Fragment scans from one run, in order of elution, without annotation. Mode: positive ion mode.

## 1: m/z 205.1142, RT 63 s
strong (>30%): 115.076 117.080 118.087 143.091 144.098 146.079
medium (5-30%): 91.076 116.080 119.089 130.084 132.100 142.084 147.083 159.107 170.076 188.085
weak (<5%): 131.091 155.079

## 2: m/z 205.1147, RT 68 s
strong (>30%): 115.076 118.086 143.091 146.078
medium (5-30%): 91.077 117.080 119.089 130.085 132.100 142.084 144.098 159.108 170.076 188.086
weak (<5%): 116.078 145.098 147.082 155.079

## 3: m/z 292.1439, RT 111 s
strong (>30%): 146.078 188.087
medium (5-30%): 110.092 118.087 129.123 130.085 132.099 136.096 143.090 144.098 147.080 158.105 159.110 170.079 189.090
weak (<5%): 142.086

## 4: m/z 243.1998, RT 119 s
strong (>30%): 102.113
medium (5-30%): 95.110 123.137 128.127
weak (<5%): 103.116 184.182

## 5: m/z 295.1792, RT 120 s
strong (>30%): 91.077 119.070 136.095
medium (5-30%): 118.086 137.099
weak (<5%): 120.100

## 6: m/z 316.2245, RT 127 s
strong (>30%): 102.114 114.112 159.130
medium (5-30%): 115.060 123.138
weak (<5%): 103.114 110.092 128.128

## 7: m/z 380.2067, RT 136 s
strong (>30%): 272.147 315.186 375.187
medium (5-30%): 130.070 183.142 200.164 213.103 227.125 255.121 273.148 316.189 358.163 376.191
weak (<5%): 112.108 141.118 147.094 195.094 256.122

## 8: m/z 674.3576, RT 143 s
strong (>30%): 244.143
medium (5-30%): 147.095 233.142 245.145 261.136 268.177 504.249
weak (<5%): 227.117 407.197 505.251

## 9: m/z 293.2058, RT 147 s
strong (>30%): 145.068 202.122
medium (5-30%): 102.114 123.136 203.127 228.137
weak (<5%): 99.068 146.074

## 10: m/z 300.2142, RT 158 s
strong (>30%): 143.112 145.068 202.122 216.137 227.153
medium (5-30%): 99.067 102.112 115.062 123.138 126.077 159.084 169.112 203.127 217.142 245.162 246.169 255.159 272.181

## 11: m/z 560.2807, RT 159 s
strong (>30%): 245.126
medium (5-30%): 141.121 169.114 217.146 246.130 316.176 392.186
weak (<5%): 120.101 142.125 155.099 170.116 171.095 218.150 298.167 393.191

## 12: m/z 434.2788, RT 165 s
strong (>30%): 129.123 147.095 216.148 244.142
medium (5-30%): 169.143 197.143 202.122 210.176 227.118 245.146 254.162 256.179 270.192 297.202 315.211 353.225 369.256 428.286

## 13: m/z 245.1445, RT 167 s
strong (>30%): 120.102 154.092
medium (5-30%): 98.081 103.077 121.106 126.094 137.091 153.084 155.094 172.129 217.148 245.144

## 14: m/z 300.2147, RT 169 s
strong (>30%): 102.114 145.068 202.122 216.138
medium (5-30%): 99.067 115.060 123.138 159.083 203.128
weak (<5%): 95.110 103.119 146.072 193.153 204.130 217.141 228.139 242.154 284.193

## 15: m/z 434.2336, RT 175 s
strong (>30%): 110.094 129.122 176.134 226.133 263.150
medium (5-30%): 120.103 166.081 173.146 202.125 207.162 221.153 223.169 227.084 235.132 251.162 264.152 337.158 355.167

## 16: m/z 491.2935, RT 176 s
strong (>30%): 229.169
medium (5-30%): 136.095 230.171 235.156 245.141
weak (<5%): 137.099 236.160 246.143

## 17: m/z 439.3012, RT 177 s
strong (>30%): 229.168 326.216
medium (5-30%): 183.165 211.159 230.170 327.218
weak (<5%): 98.082 126.076 195.128

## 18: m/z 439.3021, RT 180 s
strong (>30%): 229.169 326.216
medium (5-30%): 183.166 211.159 230.171 327.219
weak (<5%): 98.082 126.076 195.128

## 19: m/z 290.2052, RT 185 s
strong (>30%): 102.113 145.068 202.122
medium (5-30%): 99.066 101.044 123.139 146.074 203.124 227.153 228.137 245.160 284.196
weak (<5%): 143.110

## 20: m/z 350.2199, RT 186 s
strong (>30%): 145.068 202.122
medium (5-30%): 99.066 120.102 123.139 130.086 143.112 156.121 159.081 203.125 216.135 228.137 245.158 324.227
weak (<5%): 102.114 115.060 217.136 227.153

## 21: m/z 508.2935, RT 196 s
strong (>30%): 136.095 155.099 183.164 217.146 229.166 244.178 252.145 337.230 365.225
medium (5-30%): 120.102 147.131 226.167 233.140 240.183 245.147 261.135 304.699 484.289

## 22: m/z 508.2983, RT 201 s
strong (>30%): 136.096 155.100 183.165 217.147 244.179 252.147 337.231 365.226
medium (5-30%): 147.130 226.168 233.141 240.184 245.146 261.134 304.701 338.234 366.230 484.295

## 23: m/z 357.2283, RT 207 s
strong (>30%): 159.083 202.121 216.137
medium (5-30%): 99.067 102.114 115.062 123.138 143.112 145.069 156.118 203.127 217.139 228.135 242.155 324.226
weak (<5%): 245.159 250.167 341.248

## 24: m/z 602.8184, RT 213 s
strong (>30%): 116.092 217.148 226.165 227.115 245.140 376.175 389.225
medium (5-30%): 104.075 129.122 136.095 169.153 181.116 211.157 244.177 261.138 326.181 371.213 417.223

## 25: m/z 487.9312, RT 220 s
strong (>30%): 116.092 129.122 217.147 226.167 227.116 245.142 389.204
medium (5-30%): 120.102 136.095 169.148 195.127 197.145 233.119 240.147 258.155 355.202 371.199 376.177

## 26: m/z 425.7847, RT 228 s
strong (>30%): 169.150 171.130 197.145 199.123 202.122 263.151 284.695 285.194 296.206 298.186 397.250
medium (5-30%): 145.066 184.150 236.150 280.176 367.270 369.258 379.243

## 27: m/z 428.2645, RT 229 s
strong (>30%): 197.144 199.124 263.151 280.177 284.694 296.206 298.186 397.248
medium (5-30%): 169.149 171.131 184.150 202.124 264.151 285.193 299.190 369.256 395.265 398.257

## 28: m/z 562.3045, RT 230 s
strong (>30%): 226.168 263.150
medium (5-30%): 120.102 129.120 169.149 181.114 197.143 209.107 217.146 245.136 264.153 303.184 320.168 326.182 373.226 389.224 449.241 536.285

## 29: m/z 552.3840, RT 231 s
strong (>30%): 211.159 229.168
medium (5-30%): 183.165 230.170 324.236
weak (<5%): 184.167 212.162 306.227 342.246

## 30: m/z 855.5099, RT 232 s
strong (>30%): 360.198 397.249
medium (5-30%): 263.150 296.206 298.186 341.187 361.201 369.255 395.269 398.252 468.317 478.309 496.316 497.316
weak (<5%): 169.151 197.144 199.126 459.262

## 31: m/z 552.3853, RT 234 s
strong (>30%): 211.159 229.168
medium (5-30%): 183.164 212.161 230.170 324.235
weak (<5%): 184.167 306.228 342.246 439.293

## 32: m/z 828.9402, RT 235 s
strong (>30%): 244.142 341.191
medium (5-30%): 115.108 209.107 226.132 245.143 323.182 342.194 395.233 406.215 434.209 526.272 531.257 645.347 673.339 674.341
weak (<5%): 435.210 436.258

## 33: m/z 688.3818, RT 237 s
strong (>30%): 169.149 338.144 409.214 437.208
medium (5-30%): 116.092 127.106 155.100 197.142 217.145 241.093 263.148 302.160 310.224 336.211 339.146 393.226 410.230 438.216

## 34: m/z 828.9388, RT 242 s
strong (>30%): 244.142 341.190
medium (5-30%): 115.108 181.112 209.107 226.132 245.142 323.181 342.192 395.234 406.215 434.208 435.212 436.258 526.271 531.257 645.343 673.337

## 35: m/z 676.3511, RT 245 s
strong (>30%): 263.150
medium (5-30%): 120.100 181.111 201.122 209.105 217.149 226.168 229.115 245.140 264.155 326.179 358.166 360.198 376.178 389.225
weak (<5%): 129.122 473.225 633.345

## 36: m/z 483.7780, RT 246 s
strong (>30%): 169.150 197.143 263.149 296.207 360.197 395.270
medium (5-30%): 140.089 198.146 264.150 292.138 294.191 297.210 310.151 367.275 381.219 393.253 396.274 409.210

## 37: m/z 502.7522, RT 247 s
strong (>30%): 120.101 287.150 358.676 407.201 407.704 429.213 429.714
medium (5-30%): 251.123 323.177 349.673 371.684 380.689 381.193 384.197 396.705 398.193 420.202 474.202

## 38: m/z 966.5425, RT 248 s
strong (>30%): 360.199
medium (5-30%): 263.150 361.202 381.220 409.213 480.285 508.278 509.282
weak (<5%): 169.149 264.152 310.149 362.204 410.215 459.262 607.345

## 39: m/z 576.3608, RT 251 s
strong (>30%): 231.183 342.210 390.735 404.734 405.235 410.252
medium (5-30%): 127.107 155.099 183.164 211.159 240.171 254.164 313.704 317.205 331.204 356.207 391.238 405.737

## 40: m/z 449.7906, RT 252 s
strong (>30%): 413.233 430.260
medium (5-30%): 112.109 142.118 157.125 169.128 183.165 197.120 211.156 214.144 245.142 294.165 311.193 414.244 431.261 441.227

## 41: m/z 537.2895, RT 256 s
strong (>30%): 263.151
medium (5-30%): 120.101 129.122 136.094 169.149 195.126 197.143 213.137 217.147 226.168 240.148 245.140 258.155 264.155 326.178 371.192 376.175 389.199

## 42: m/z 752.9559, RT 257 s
strong (>30%): 263.150 360.199
medium (5-30%): 211.158 264.154 308.208 361.202
weak (<5%): 183.165 195.127 197.142 296.206 362.210 409.245 537.304 638.349 751.438

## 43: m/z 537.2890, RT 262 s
strong (>30%): 226.167 263.150
medium (5-30%): 120.103 129.122 136.094 169.148 197.142 215.135 217.146 240.147 241.135 245.140 258.156 264.157 326.181 371.194 376.175 389.200

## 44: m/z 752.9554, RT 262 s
strong (>30%): 263.151 360.199
medium (5-30%): 264.152 361.202
weak (<5%): 183.165 195.127 197.144 211.159 296.205 308.206 362.204 409.251 537.305 620.341 638.351 751.438

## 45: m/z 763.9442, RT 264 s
strong (>30%): 263.150 360.198
medium (5-30%): 126.074 183.164 195.128 211.160 264.157 361.203 382.180 707.396 707.900 708.403
weak (<5%): 212.158 308.208 409.249 428.738 527.806 534.806

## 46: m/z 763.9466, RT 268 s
strong (>30%): 263.152 360.200
medium (5-30%): 183.168 211.161 264.153 308.209 361.204 528.301 707.405 707.910 708.400
weak (<5%): 212.162 362.201 382.184 459.263 478.278

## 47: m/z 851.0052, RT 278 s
strong (>30%): 169.150 183.165 211.159 231.183 338.143 409.213 437.206 441.311
medium (5-30%): 197.144 310.220 324.237 339.146 410.222 438.208 510.806 550.288 683.399 711.393

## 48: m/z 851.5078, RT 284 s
strong (>30%): 169.151 231.184 338.144 409.213 437.209 441.313
medium (5-30%): 183.166 211.159 232.189 310.220 324.237 339.146 410.220 438.212 442.314 461.275 517.820 550.290

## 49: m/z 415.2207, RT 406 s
strong (>30%): 133.085
medium (5-30%): 105.092 123.101 134.088
weak (<5%): 107.108

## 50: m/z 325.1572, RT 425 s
strong (>30%): 167.102 178.093 179.099 195.095 205.082 223.089
medium (5-30%): 105.055 152.078 165.087 166.091 168.104 177.087 194.086 196.098 206.085 224.094 233.073 234.076

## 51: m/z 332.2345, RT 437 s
strong (>30%): 286.227 314.221
medium (5-30%): 258.163 271.203 287.229 315.222
weak (<5%): 230.167 244.181 245.186 259.160 270.199 276.168 316.226

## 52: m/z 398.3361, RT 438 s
strong (>30%): 352.329
medium (5-30%): 138.148 184.148 353.331
weak (<5%): 166.140 230.149

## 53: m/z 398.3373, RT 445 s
strong (>30%): 352.328
medium (5-30%): 98.080 138.147 166.138 184.148 212.141 230.152 353.332

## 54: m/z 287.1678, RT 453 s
strong (>30%): 180.096
medium (5-30%): 181.100 198.129 271.132
weak (<5%): 168.097 182.109 195.105 197.119 272.142 287.164

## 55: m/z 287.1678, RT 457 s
strong (>30%): 180.097
medium (5-30%): 181.101 197.122 198.130
weak (<5%): 168.099 182.109 183.119 195.107 271.134 272.139

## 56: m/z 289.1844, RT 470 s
strong (>30%): 198.130
medium (5-30%): 180.096 182.111 183.118 197.122 199.133
weak (<5%): 106.087

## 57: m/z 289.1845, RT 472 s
strong (>30%): 198.130
medium (5-30%): 180.096 182.110 183.117 197.122 199.133
weak (<5%): 106.087

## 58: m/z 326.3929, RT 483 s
strong (>30%): 186.237
medium (5-30%): 184.220 187.240

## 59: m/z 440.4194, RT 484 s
strong (>30%): 283.272 340.327
medium (5-30%): 284.276 300.299 341.330
weak (<5%): 102.114 128.127 301.300 366.340 384.349

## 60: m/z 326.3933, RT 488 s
strong (>30%): 186.237
medium (5-30%): 184.222 187.240

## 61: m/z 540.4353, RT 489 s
strong (>30%): 283.273 340.328
medium (5-30%): 284.275 341.333
weak (<5%): 102.113 123.138 300.301 366.343

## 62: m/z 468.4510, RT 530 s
strong (>30%): 311.304 368.359
medium (5-30%): 102.113 312.308 328.329 369.363
weak (<5%): 329.333 370.364

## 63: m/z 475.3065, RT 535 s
strong (>30%): 251.058 307.118 363.178
medium (5-30%): 252.062 308.122 364.181
weak (<5%): 309.121 365.185

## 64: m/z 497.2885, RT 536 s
strong (>30%): 441.219 442.223
medium (5-30%): 364.175 365.180 385.155

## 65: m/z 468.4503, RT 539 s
strong (>30%): 311.303 368.358
medium (5-30%): 102.113 312.309 328.329 369.365 370.363 466.501

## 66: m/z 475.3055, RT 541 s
strong (>30%): 251.059 307.119 363.179
medium (5-30%): 252.064 308.124 364.181
weak (<5%): 269.068 309.124 325.125 365.187

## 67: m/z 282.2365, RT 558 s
strong (>30%): 134.116 210.142 211.148
medium (5-30%): 106.086 135.117
weak (<5%): 169.107 170.110 196.127 212.153 224.155

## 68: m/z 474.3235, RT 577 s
strong (>30%): 306.133 362.194
medium (5-30%): 250.073 307.135 363.196 418.251
weak (<5%): 251.071 364.199 419.251

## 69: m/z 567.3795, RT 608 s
strong (>30%): 157.119 219.186 307.213 363.273
medium (5-30%): 142.096 220.189 237.135 251.153 364.277 513.372
weak (<5%): 163.128 203.157 209.108 236.132 250.145 308.220 514.390

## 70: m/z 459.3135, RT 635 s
strong (>30%): 235.063 291.123 347.183
medium (5-30%): 236.067 292.126 348.185
weak (<5%): 293.130 349.186 403.236

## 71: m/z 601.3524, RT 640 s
strong (>30%): 599.325

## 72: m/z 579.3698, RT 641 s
strong (>30%): 393.166 449.226 450.229 505.286 506.288
medium (5-30%): 259.060 315.125 337.109 394.172 409.167 451.237 465.220 507.294
weak (<5%): 561.359

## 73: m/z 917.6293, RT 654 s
strong (>30%): 259.180
medium (5-30%): 260.188 415.178 471.239 527.303
weak (<5%): 203.124 472.251 528.301

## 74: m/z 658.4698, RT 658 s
strong (>30%): 200.178
medium (5-30%): 154.177 201.182
weak (<5%): 101.093

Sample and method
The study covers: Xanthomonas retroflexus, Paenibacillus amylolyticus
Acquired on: microTOF LC
Preparation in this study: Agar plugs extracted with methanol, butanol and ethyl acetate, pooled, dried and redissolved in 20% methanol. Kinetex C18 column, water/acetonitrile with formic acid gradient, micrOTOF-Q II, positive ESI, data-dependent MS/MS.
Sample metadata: time: 24 h; extract: pooled methanol, butanol and ethyl acetate; medium: 50% tryptic soy agar
Title: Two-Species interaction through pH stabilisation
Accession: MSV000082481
